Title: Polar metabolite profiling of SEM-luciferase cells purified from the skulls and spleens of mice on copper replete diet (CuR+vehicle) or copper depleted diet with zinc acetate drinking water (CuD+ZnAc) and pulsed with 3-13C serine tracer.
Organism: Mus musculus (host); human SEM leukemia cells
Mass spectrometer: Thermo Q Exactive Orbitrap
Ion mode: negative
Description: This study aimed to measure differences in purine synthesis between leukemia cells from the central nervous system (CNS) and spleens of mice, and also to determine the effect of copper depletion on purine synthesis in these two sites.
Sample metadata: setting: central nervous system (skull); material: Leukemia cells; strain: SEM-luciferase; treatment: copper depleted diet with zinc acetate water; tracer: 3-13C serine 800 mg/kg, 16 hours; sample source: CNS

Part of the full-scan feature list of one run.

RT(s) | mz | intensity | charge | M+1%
115 | 551.958 | 5.3e5 | - | -
115 | 257.990 | 5.3e5 | - | -
115 | 393.770 | 5.3e5 | - | -
115 | 277.145 | 4.8e5 | - | -
115 | 768.554 | 4.6e5 | - | -
115 | 173.010 | 4.5e5 | - | -
115 | 223.029 | 4.5e5 | - | -
115 | 243.197 | 4.5e5 | - | -
115 | 319.229 | 4.2e5 | - | -
115 | 299.260 | 3.9e5 | - | -
115 | 247.171 | 3.3e5 | - | -
115 | 249.186 | 3.2e5 | - | -
115 | 615.026 | 3.0e5 | - | -
115 | 528.274 | 2.9e5 | - | -
115 | 404.118 | 2.8e5 | - | -
115 | 327.219 | 2.8e5 | - | -
115 | 135.045 | 2.6e5 | - | -
115 | 250.145 | 2.0e5 | - | -
116 | 408.982 | 3.1e6 | 1 | 14
116 | 265.029 | 3.1e6 | - | -
116 | 393.023 | 2.7e6 | 1 | 12
116 | 368.071 | 2.5e6 | - | -
116 | 798.254 | 2.4e6 | 1 | 44
116 | 506.980 | 2.2e6 | - | -
116 | 276.988 | 1.9e6 | - | -
116 | 844.577 | 1.8e6 | - | -
116 | 260.993 | 1.5e6 | - | -
116 | 277.181 | 1.3e6 | - | -
116 | 350.017 | 1.2e6 | - | -
116 | 722.517 | 1.0e6 | - | -
116 | 297.244 | 9.8e5 | - | -
116 | 394.007 | 8.2e5 | - | -
116 | 249.150 | 7.9e5 | - | -
116 | 363.979 | 6.5e5 | - | -
116 | 270.208 | 6.4e5 | - | -
116 | 227.166 | 6.0e5 | - | -
116 | 105.751 | 5.8e5 | - | -
116 | 556.167 | 5.7e5 | - | -
116 | 341.197 | 5.7e5 | - | -
116 | 94.753 | 5.4e5 | - | -
116 | 235.122 | 4.9e5 | - | -
116 | 422.758 | 4.9e5 | - | -
116 | 313.239 | 4.9e5 | - | -
116 | 338.108 | 4.8e5 | - | -
116 | 239.060 | 4.5e5 | - | -
116 | 154.997 | 4.5e5 | - | -
116 | 94.114 | 4.4e5 | - | -
116 | 321.209 | 4.3e5 | - | -
116 | 334.002 | 4.3e5 | - | -
116 | 410.003 | 4.1e5 | - | -
116 | 255.197 | 4.0e5 | - | -
116 | 171.067 | 4.0e5 | - | -
116 | 305.019 | 4.0e5 | - | -
116 | 378.805 | 3.8e5 | - | -
116 | 639.902 | 3.6e5 | - | -
116 | 287.223 | 3.5e5 | - | -
116 | 585.362 | 3.4e5 | - | -
116 | 94.113 | 3.2e5 | - | -
116 | 240.034 | 2.7e5 | - | -
116 | 341.207 | 2.6e5 | - | -
116 | 878.978 | 2.6e5 | - | -
116 | 295.138 | 2.5e5 | - | -
117 | 199.171 | 1.3e6 | - | -
117 | 349.978 | 1.0e6 | - | -
117 | 498.290 | 8.4e5 | - | -
117 | 271.228 | 7.9e5 | - | -
117 | 209.155 | 6.8e5 | - | -
117 | 388.062 | 6.6e5 | - | -
117 | 269.140 | 6.5e5 | - | -
117 | 866.561 | 6.2e5 | - | -
117 | 213.186 | 6.1e5 | - | -
117 | 251.483 | 5.6e5 | - | -
117 | 458.971 | 5.6e5 | - | -
117 | 183.013 | 5.5e5 | - | -
117 | 241.181 | 4.5e5 | - | -
117 | 295.156 | 4.2e5 | - | -
117 | 335.224 | 4.1e5 | - | -
117 | 273.478 | 3.9e5 | - | -
117 | 815.032 | 3.0e5 | - | -
117 | 267.161 | 2.9e5 | - | -
117 | 229.181 | 2.8e5 | - | -
117 | 139.938 | 2.5e5 | - | -
118 | 503.974 | 7.5e5 | - | -
118 | 486.996 | 4.6e5 | - | -
118 | 166.958 | 3.5e5 | - | -
118 | 582.343 | 3.5e5 | - | -
118 | 423.234 | 3.5e5 | - | -
118 | 176.029 | 3.4e5 | - | -
118 | 278.984 | 3.0e5 | - | -
118 | 222.086 | 2.9e5 | - | -
118 | 225.011 | 2.7e5 | - | -
118 | 328.184 | 2.2e5 | - | -
119 | 289.980 | 1.1e6 | - | -
119 | 239.129 | 9.8e5 | - | -
119 | 185.155 | 7.0e5 | - | -
119 | 253.145 | 6.5e5 | - | -
119 | 233.155 | 5.8e5 | - | -
119 | 382.999 | 5.6e5 | - | -
119 | 332.975 | 5.5e5 | - | -
119 | 262.064 | 4.4e5 | - | -
